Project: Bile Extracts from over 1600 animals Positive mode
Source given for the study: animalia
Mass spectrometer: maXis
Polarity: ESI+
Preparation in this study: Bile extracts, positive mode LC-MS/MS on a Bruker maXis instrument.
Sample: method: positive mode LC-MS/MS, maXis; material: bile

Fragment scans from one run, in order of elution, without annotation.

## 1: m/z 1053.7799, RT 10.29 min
**dominant (> 30 %)** 1053.7845
**intermediate (5–30 %)** 226.9539; 270.9812; 782.5638; 808.5940
**minor (≤ 5 %)** 134.9996; 146.9744; 218.8995; 309.2819; 310.2730; 315.0106; 352.8871; 362.9251; 437.8587; 723.5081; 780.5523; 781.5459; 782.4430; 810.5555; 846.6561; 983.7120; 984.7466

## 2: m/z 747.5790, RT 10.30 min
**dominant (> 30 %)** 200.9529; 270.9798; 745.5563; 747.5724
**intermediate (5–30 %)** 135.0026; 184.0479; 184.0700; 200.9142; 216.9233; 226.9526; 294.9358; 336.9316; 523.3047; 633.4351; 635.4280; 635.4585; 636.4264; 709.3758; 745.4600
**minor (≤ 5 %)** 202.9764; 336.8590; 521.3330

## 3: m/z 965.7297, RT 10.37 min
**dominant (> 30 %)** 965.7363
**intermediate (5–30 %)** 226.9505
**minor (≤ 5 %)** 146.9836; 158.9639; 216.9221; 218.9151; 268.9464; 270.9779; 294.9377; 309.2797; 352.8828; 354.9029; 355.9624; 362.9334; 420.8822; 422.8859; 430.9256; 460.8581; 556.8793; 808.5746; 809.6141; 895.7839

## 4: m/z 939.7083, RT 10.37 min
**dominant (> 30 %)** 226.9537; 939.7207
**intermediate (5–30 %)** 135.0001; 146.9878; 200.9489; 270.9764; 336.9279; 362.9294; 374.1671; 392.1788; 394.8931; 430.9144; 530.8721; 625.5148; 808.5775
**minor (≤ 5 %)** 352.8980; 396.8718; 396.9006; 431.9223; 768.5269; 808.6246; 881.6584

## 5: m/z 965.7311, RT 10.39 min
**dominant (> 30 %)** 965.7274
**minor (≤ 5 %)** 135.0068; 146.9754; 216.9228; 226.9499; 270.9770; 294.9437; 309.2794; 310.2759; 362.9327; 406.9603; 420.8811; 422.8844; 430.8952; 832.5762; 893.7761

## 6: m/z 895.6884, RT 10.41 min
**dominant (> 30 %)** 895.6920
**intermediate (5–30 %)** 158.9720; 200.9517; 216.9248; 226.9513; 270.9800; 286.9621; 294.9415; 352.9039; 362.9279; 420.8797; 430.9159; 824.5205; 893.7513
**minor (≤ 5 %)** 146.9782; 336.9444; 362.9030; 584.9211; 782.5994; 808.6287; 825.5123; 893.6877

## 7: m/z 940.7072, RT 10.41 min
**dominant (> 30 %)** 146.9803; 200.9560; 226.9481; 270.9725; 808.5807
**intermediate (5–30 %)** 135.0031; 158.9659; 294.9356; 336.9284; 362.9249; 380.9377; 406.9485; 430.8921; 532.8986; 596.8322; 625.5113; 626.5161; 749.5107; 808.4787; 809.6075; 811.5911; 938.6461

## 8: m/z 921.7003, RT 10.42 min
**dominant (> 30 %)** 921.6982
**minor (≤ 5 %)** 200.9524; 218.9289; 226.9528; 243.9441; 244.9499; 244.9740; 270.9761; 294.9472; 309.2656; 352.8931; 362.9029; 362.9304; 378.9005; 420.8718; 447.9106; 584.9142; 723.4952; 782.5327; 783.5123; 783.5682; 784.4783

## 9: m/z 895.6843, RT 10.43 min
**dominant (> 30 %)** 226.9518; 895.6832
**intermediate (5–30 %)** 146.9820; 200.9513; 216.9183; 218.9214; 270.9764; 294.9206; 352.8879; 354.8641; 362.9166; 420.8708; 430.9198; 759.5948; 893.7479
**minor (≤ 5 %)** 134.9941; 137.0074; 360.0064; 516.8996; 759.5610; 783.5643; 847.3867

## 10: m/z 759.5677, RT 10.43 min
**dominant (> 30 %)** 184.0727; 759.5683
**intermediate (5–30 %)** 216.9193; 226.9525; 535.3170; 647.4443; 648.4523
**minor (≤ 5 %)** 158.9652; 158.9831; 185.0764; 200.9478; 218.9172; 294.9285; 336.9250; 352.8840; 420.8922; 423.1969; 517.3094; 518.3123; 536.3272; 649.4474; 650.4286

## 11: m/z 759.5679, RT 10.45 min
**dominant (> 30 %)** 759.5712
**intermediate (5–30 %)** 184.0722; 226.9510; 535.3257; 647.4501; 648.4506
**minor (≤ 5 %)** 135.0028; 158.9646; 185.0848; 216.9208; 270.9673; 336.9204; 362.9192; 391.2759; 420.8760; 423.1978; 517.3033; 535.2621; 536.3103; 647.2863; 648.3403; 649.4424

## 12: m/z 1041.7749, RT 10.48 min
**dominant (> 30 %)** 226.9506; 1041.7892
**intermediate (5–30 %)** 135.0010; 164.9245; 216.9214; 270.9724; 294.9394; 362.9222; 430.9111; 431.9104; 498.8536; 498.9048; 566.8449; 566.8969; 651.5309; 760.5651; 808.5690; 834.5876
**minor (≤ 5 %)** 474.9442; 634.8320; 634.8716; 836.5754

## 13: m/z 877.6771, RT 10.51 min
**dominant (> 30 %)** 877.6792
**intermediate (5–30 %)** 146.9833; 625.5259; 808.5769
**minor (≤ 5 %)** 135.0082; 158.9639; 200.9518; 226.9506; 270.9816; 336.9237; 437.1807; 603.5400; 626.5163; 749.4520; 749.5089; 750.3701; 750.4954; 808.4758; 809.5887; 810.5677; 810.6107; 811.5557

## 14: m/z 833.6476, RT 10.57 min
**dominant (> 30 %)** 833.6493
**intermediate (5–30 %)** 146.9804; 158.9654; 226.9513; 649.5179; 651.5096; 651.5358; 775.5203
**minor (≤ 5 %)** 136.0066; 181.0539; 184.0581; 216.9311; 218.9102; 270.9769; 316.0107; 336.9258; 362.9267; 430.9127; 469.2896; 650.5237; 773.5225; 777.5564

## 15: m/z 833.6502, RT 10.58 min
**dominant (> 30 %)** 833.6483
**intermediate (5–30 %)** 146.9826; 158.9619; 226.9521; 651.5364
**minor (≤ 5 %)** 135.0040; 200.9547; 218.9185; 244.9841; 270.9785; 362.9227; 406.9566; 430.8862; 498.8835; 498.9145; 629.5273; 649.4908; 649.5294; 652.5367; 773.5052; 775.5401; 776.5460

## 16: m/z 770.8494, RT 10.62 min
**dominant (> 30 %)** 226.9509
**intermediate (5–30 %)** 158.9662; 184.0727; 227.9480; 294.9401; 362.9210; 430.9166
**minor (≤ 5 %)** 134.9975; 194.9500; 194.9933; 216.9180; 270.9769; 337.1959; 430.8620; 498.8985

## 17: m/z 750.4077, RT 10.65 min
**dominant (> 30 %)** 709.3802; 711.3800
**intermediate (5–30 %)** 135.0046; 226.9482; 270.9789; 710.3765; 711.2373; 712.3839; 750.4165
**minor (≤ 5 %)** 122.0564; 136.0094; 158.9657; 184.0761; 200.9521; 343.1486; 413.2613; 693.3407; 709.1641; 709.2243; 710.2650; 711.1918; 713.3721

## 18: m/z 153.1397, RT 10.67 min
**dominant (> 30 %)** 153.1412
**intermediate (5–30 %)** 96.0814
**minor (≤ 5 %)** 98.0718

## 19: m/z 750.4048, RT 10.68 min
**dominant (> 30 %)** 709.3784; 710.3889; 711.3842
**intermediate (5–30 %)** 135.0027; 158.9612; 200.9547; 216.9209; 226.9301; 226.9586; 270.9733; 709.2034; 711.2408; 711.3600; 712.3663
**minor (≤ 5 %)** 175.9562; 184.0785; 244.9843; 352.9039; 411.9046; 710.2629; 713.3696; 750.3958

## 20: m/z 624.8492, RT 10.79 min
**dominant (> 30 %)** 226.9468; 622.0277
**intermediate (5–30 %)** 135.0040; 158.9636; 200.9562; 216.9165; 218.9098; 311.3005; 340.3313; 353.9427; 413.9991; 415.9527; 477.9835; 540.0038; 558.0157; 621.9078; 623.0338
**minor (≤ 5 %)** 226.9106; 243.9255; 285.0142; 294.9540; 358.3708

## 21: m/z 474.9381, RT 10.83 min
**dominant (> 30 %)** 135.0028
**intermediate (5–30 %)** 132.9830; 136.0064; 158.9711; 200.9551; 270.9637; 473.2775

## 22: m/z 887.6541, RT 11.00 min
**dominant (> 30 %)** 226.9489; 887.6617
**intermediate (5–30 %)** 134.9975; 146.9834; 158.9621; 216.9307; 270.9706; 271.9800; 276.9582; 294.9366; 342.0502; 362.9117; 380.9484; 406.9465; 430.8954; 430.9441; 474.9427; 775.5276; 776.5297; 884.7657; 885.6348; 885.6859

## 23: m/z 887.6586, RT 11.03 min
**dominant (> 30 %)** 887.6599
**intermediate (5–30 %)** 135.0003; 158.9601; 216.9278; 226.9480; 270.9503; 270.9758; 294.9247; 362.9094; 406.9462; 430.9048; 460.8595; 775.5204; 776.5577; 885.6848
**minor (≤ 5 %)** 272.9816; 312.9690; 422.8752; 437.1973; 521.0288; 818.9784; 885.6465

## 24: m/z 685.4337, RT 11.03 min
**dominant (> 30 %)** 685.4303
**intermediate (5–30 %)** 130.9680; 134.9914; 158.9626; 216.9238; 226.9535; 243.9427; 260.9214; 317.2041; 318.2120; 573.3875; 619.5214

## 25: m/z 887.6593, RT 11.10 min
**dominant (> 30 %)** 887.6589
**intermediate (5–30 %)** 135.0024; 226.9506; 775.5278
**minor (≤ 5 %)** 158.9673; 216.9217; 226.9192; 270.9730; 294.9433; 362.9181; 406.9658; 430.9092; 603.5146; 776.4711; 776.5263; 777.4919; 777.5396; 823.7213; 831.5863; 884.7769; 885.6785; 885.7719

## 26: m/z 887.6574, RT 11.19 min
**dominant (> 30 %)** 887.6518
**intermediate (5–30 %)** 226.9492; 775.5240
**minor (≤ 5 %)** 134.0141; 134.9929; 135.0077; 158.9590; 191.0404; 255.9764; 270.9684; 271.9848; 324.8962; 362.9149; 601.4437; 712.6354; 775.4387; 776.5184; 884.7392; 885.6594

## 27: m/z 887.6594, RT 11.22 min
**dominant (> 30 %)** 887.6584
**intermediate (5–30 %)** 158.9638; 226.9541; 270.9760; 362.9265; 775.5259
**minor (≤ 5 %)** 135.0025; 200.9509; 216.9200; 226.9207; 404.1608; 430.9049; 460.8522; 491.9430; 542.2531; 551.2882; 701.4457; 749.5059; 776.4810; 776.5311; 884.7938; 885.6976

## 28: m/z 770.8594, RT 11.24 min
**dominant (> 30 %)** 226.9522
**intermediate (5–30 %)** 158.9635; 184.0748; 294.9376; 362.9179; 430.9045
**minor (≤ 5 %)** 134.9993; 146.9821; 190.0425; 194.9865; 226.8712; 226.8967; 227.9538; 243.9457; 270.9749; 282.0132; 362.7714; 496.9987; 498.8866

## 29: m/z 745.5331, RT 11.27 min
**dominant (> 30 %)** 135.0033; 200.9532; 270.9801; 745.5383
**intermediate (5–30 %)** 107.9660; 158.9593; 202.9859; 226.9492; 336.9156; 406.9592
**minor (≤ 5 %)** 228.9478; 297.9900; 743.5969

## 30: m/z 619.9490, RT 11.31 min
**dominant (> 30 %)** 540.0062
**intermediate (5–30 %)** 270.9796; 280.9876; 349.2212; 351.2180; 393.9539; 414.9720; 452.3629; 477.9860

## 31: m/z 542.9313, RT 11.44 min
**dominant (> 30 %)** 135.0036; 200.9541
**intermediate (5–30 %)** 132.9793; 134.0188; 134.9515; 158.9736; 204.0421; 226.9532; 256.2468; 270.9427; 270.9735; 271.9814; 272.9508; 272.9795; 284.2967; 311.2974; 540.5517

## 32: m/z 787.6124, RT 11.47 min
**dominant (> 30 %)** 184.0739
**intermediate (5–30 %)** 226.9510; 243.9504; 362.9319
**minor (≤ 5 %)** 158.9767; 185.0506; 185.0719; 244.9842; 270.9778; 294.9398; 308.9584; 312.0219; 314.9952; 380.9547; 430.9111; 447.0032; 447.9085; 725.5007; 785.5579; 787.6109

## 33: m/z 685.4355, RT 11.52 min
**dominant (> 30 %)** 685.4312
**intermediate (5–30 %)** 158.9618; 225.0447; 226.9485

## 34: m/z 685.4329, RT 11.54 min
**dominant (> 30 %)** 685.4416
**intermediate (5–30 %)** 158.9706; 226.9543; 343.9080

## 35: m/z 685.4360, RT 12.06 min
**dominant (> 30 %)** 685.4331
**intermediate (5–30 %)** 158.9631; 226.9500; 343.2196; 411.8900; 547.0155

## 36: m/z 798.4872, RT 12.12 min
**dominant (> 30 %)** 542.2471; 798.4830
**intermediate (5–30 %)** 146.9804; 158.9630; 184.0670; 195.0012; 200.9487; 216.9237; 226.9477; 270.9646; 502.2200; 543.2526; 544.2490; 613.5261; 737.5120; 796.5431
**minor (≤ 5 %)** 107.9558; 438.1884; 459.2377; 545.2757; 613.4671; 614.5336

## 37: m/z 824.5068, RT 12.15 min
**dominant (> 30 %)** 542.2515; 824.5021
**intermediate (5–30 %)** 146.9831; 184.0748; 200.9528; 216.9159; 226.9463; 243.9485; 244.9512; 270.9843; 362.9240; 543.2488; 544.2454; 545.2520
**minor (≤ 5 %)** 158.9554; 207.0189; 236.9052; 294.7942; 352.9021; 542.1045; 544.1723; 640.5464

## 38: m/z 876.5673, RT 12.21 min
**dominant (> 30 %)** 146.9825; 200.9507; 226.9516; 625.5204; 749.5065; 808.5789; 809.5863
**intermediate (5–30 %)** 158.9640; 336.9233; 404.9135; 430.9102; 472.9038; 603.5308; 604.5459; 625.4622; 626.5188; 627.5236; 750.4775; 750.5231; 751.5184; 809.4950; 810.5998

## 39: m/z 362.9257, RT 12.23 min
**dominant (> 30 %)** 158.9654; 226.9525
**intermediate (5–30 %)** 158.9163; 159.9698; 167.9859

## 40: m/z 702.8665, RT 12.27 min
**dominant (> 30 %)** 226.9513
**intermediate (5–30 %)** 158.9655; 362.9225
**minor (≤ 5 %)** 200.9554; 227.9538; 228.9509; 294.9391; 430.8423; 430.9069

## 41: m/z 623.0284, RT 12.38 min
**dominant (> 30 %)** 475.9955; 477.9846; 540.0023; 558.0198; 623.0303
**intermediate (5–30 %)** 248.9789; 274.9317; 289.9426; 290.9303; 329.9507; 331.9490; 351.9557; 352.9431; 353.9519; 393.9705; 411.9821; 413.9746; 415.9663; 455.9836; 457.9863; 478.9954; 541.0067

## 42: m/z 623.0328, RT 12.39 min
**dominant (> 30 %)** 477.9904; 540.0067; 558.0172; 623.0277
**intermediate (5–30 %)** 287.9505; 288.9352; 289.9436; 331.9478; 333.9460; 351.9445; 373.9632; 393.9665; 413.9782; 415.9684; 455.9927; 456.9879; 475.9936; 478.9909; 539.9128; 541.0030
**minor (≤ 5 %)** 352.9312; 455.9332

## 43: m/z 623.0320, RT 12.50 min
**dominant (> 30 %)** 477.9862; 540.0065; 623.0313
**intermediate (5–30 %)** 269.9401; 287.9463; 289.9399; 290.9249; 291.9426; 331.9514; 333.9508; 351.9539; 373.9584; 393.9713; 413.9806; 415.9717; 455.9880; 457.9871; 475.9900; 478.9790; 539.8938; 541.0022; 558.0179

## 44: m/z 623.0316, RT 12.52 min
**dominant (> 30 %)** 477.9893; 540.0079; 558.0181; 623.0316
**intermediate (5–30 %)** 125.9904; 168.0041; 287.9446; 289.9442; 290.9283; 311.9506; 331.9547; 333.9471; 351.9594; 393.9675; 413.9748; 415.9723; 455.9846; 457.9756; 475.9932; 478.9806; 541.0074
**minor (≤ 5 %)** 291.9380

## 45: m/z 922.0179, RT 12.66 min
**dominant (> 30 %)** 922.0121
**intermediate (5–30 %)** 301.1466; 302.1063; 307.0922; 644.0157

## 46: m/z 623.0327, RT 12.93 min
**dominant (> 30 %)** 477.9922; 540.0062; 558.0179; 623.0298
**intermediate (5–30 %)** 287.9511; 289.9448; 331.9525; 351.9525; 373.9650; 393.9695; 413.9743; 415.9702; 455.9905; 457.9847; 475.9940; 541.0049
**minor (≤ 5 %)** 290.9316; 333.9504; 353.9605; 411.9796; 478.9885; 559.0107

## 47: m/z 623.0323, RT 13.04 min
**dominant (> 30 %)** 477.9903; 540.0074; 558.0159; 623.0317
**intermediate (5–30 %)** 289.9438; 291.9373; 331.9532; 351.9570; 353.9535; 393.9715; 413.9763; 415.9753; 455.9888; 457.9815; 475.9925; 478.9850; 541.0105
**minor (≤ 5 %)** 125.9903; 311.9501; 333.9516; 395.9741; 559.0231

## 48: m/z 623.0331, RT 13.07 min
**dominant (> 30 %)** 477.9887; 540.0052; 558.0184; 623.0321
**intermediate (5–30 %)** 269.9345; 289.9421; 331.9538; 333.9477; 351.9579; 393.9692; 413.9780; 415.9724; 455.9850; 457.9825; 475.9934; 478.9816; 541.0057
**minor (≤ 5 %)** 125.9906; 287.9506; 354.9462; 395.9621; 559.0147

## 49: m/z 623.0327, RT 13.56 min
**dominant (> 30 %)** 477.9886; 540.0060; 558.0169; 623.0307
**intermediate (5–30 %)** 269.9347; 287.9496; 289.9441; 331.9497; 351.9599; 373.9677; 393.9680; 395.9662; 413.9780; 415.9688; 455.9818; 457.9828; 475.9949; 541.0112
**minor (≤ 5 %)** 311.9450; 333.9501; 352.9469; 559.0195

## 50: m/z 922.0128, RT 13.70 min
**dominant (> 30 %)** 922.0111
**intermediate (5–30 %)** 301.1351
**minor (≤ 5 %)** 302.1440; 673.3222; 789.9986

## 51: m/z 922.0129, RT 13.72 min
**dominant (> 30 %)** 922.0168
**minor (≤ 5 %)** 304.2649; 532.0721; 565.9554; 643.9015; 789.9868
